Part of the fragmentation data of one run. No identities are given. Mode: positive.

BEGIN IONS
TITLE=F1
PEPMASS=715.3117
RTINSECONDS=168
172.0503 25
185.1062 21
201.0974 25
230.0470 20
270.0385 20
287.0637 100
355.1169 29
358.0906 33
400.1343 25
471.1633 42
END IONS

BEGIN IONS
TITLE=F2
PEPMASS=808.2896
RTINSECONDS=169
136.0582 23
169.0768 74
228.1063 35
240.1401 32
263.0710 22
268.1321 61
279.0998 100
360.1109 51
431.1390 69
530.1973 51
END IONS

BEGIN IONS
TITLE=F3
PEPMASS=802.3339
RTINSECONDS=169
120.0658 34
126.0398 80
159.0720 30
174.0656 32
204.0621 100
215.1134 70
229.0652 46
229.1267 39
344.0794 64
540.1815 32
END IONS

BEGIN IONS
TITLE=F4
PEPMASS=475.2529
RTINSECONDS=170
120.0708 25
121.0746 2
183.1332 2
219.1306 14
220.1341 2
229.1363 100
230.1388 13
231.1409 2
247.1239 3
376.1921 3
END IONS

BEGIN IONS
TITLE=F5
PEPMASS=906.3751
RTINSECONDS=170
159.0781 26
171.1347 48
228.1150 48
229.0995 41
246.1245 64
256.1230 36
284.1159 53
412.1627 47
529.2323 100
530.2358 29
END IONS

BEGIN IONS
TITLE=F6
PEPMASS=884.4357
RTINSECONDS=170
187.0917 44
201.1061 38
397.1750 33
415.1840 75
496.2359 34
514.2438 63
599.2914 35
627.3198 56
698.3506 100
699.3538 45
END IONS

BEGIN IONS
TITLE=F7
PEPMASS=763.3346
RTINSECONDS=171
120.0705 51
136.0638 35
159.0745 30
186.0721 100
233.1453 29
300.1297 28
333.1280 93
334.1310 31
376.1568 27
401.1841 26
END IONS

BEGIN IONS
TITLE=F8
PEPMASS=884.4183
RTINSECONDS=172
187.0882 51
201.1025 35
397.1642 39
415.1759 84
496.2258 44
514.2348 77
627.3079 61
680.3258 44
698.3359 100
699.3377 43
END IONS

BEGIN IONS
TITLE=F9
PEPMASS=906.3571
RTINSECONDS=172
130.0521 45
159.0759 29
171.1326 44
228.1107 36
229.0970 48
246.1200 50
256.1183 40
284.1116 65
412.1556 61
529.2228 100
END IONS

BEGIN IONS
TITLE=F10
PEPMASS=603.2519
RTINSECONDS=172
120.0680 27
129.0888 32
130.0515 30
143.1042 45
159.0750 100
171.0960 41
215.1180 31
229.1279 63
287.1083 34
300.1202 28
END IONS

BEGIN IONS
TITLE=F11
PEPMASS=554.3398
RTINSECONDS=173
169.1164 4
199.1613 50
200.1640 8
227.1540 42
228.1566 6
229.1333 100
230.1371 13
243.1473 4
326.2112 4
328.1913 9
END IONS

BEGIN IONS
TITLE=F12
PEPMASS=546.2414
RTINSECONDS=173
132.0680 15
159.0764 100
160.0795 10
185.1101 10
229.0971 10
274.0928 23
301.1261 34
302.0844 15
302.1296 8
318.1516 19
END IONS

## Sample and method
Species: Homo sapiens
Mass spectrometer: maXis
Preparation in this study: C18 reversed-phase LC-MS/MS, positive polarity, maXis instrument.
Sample: material: stool; clinical group: inflammatory bowel disease; method: C18 LC-MS/MS, positive mode, maXis
Title: IBD Biobank Stool Samples - C18-LC-MS/MS Positive Polarity
Keywords: Human, IBD, Stool
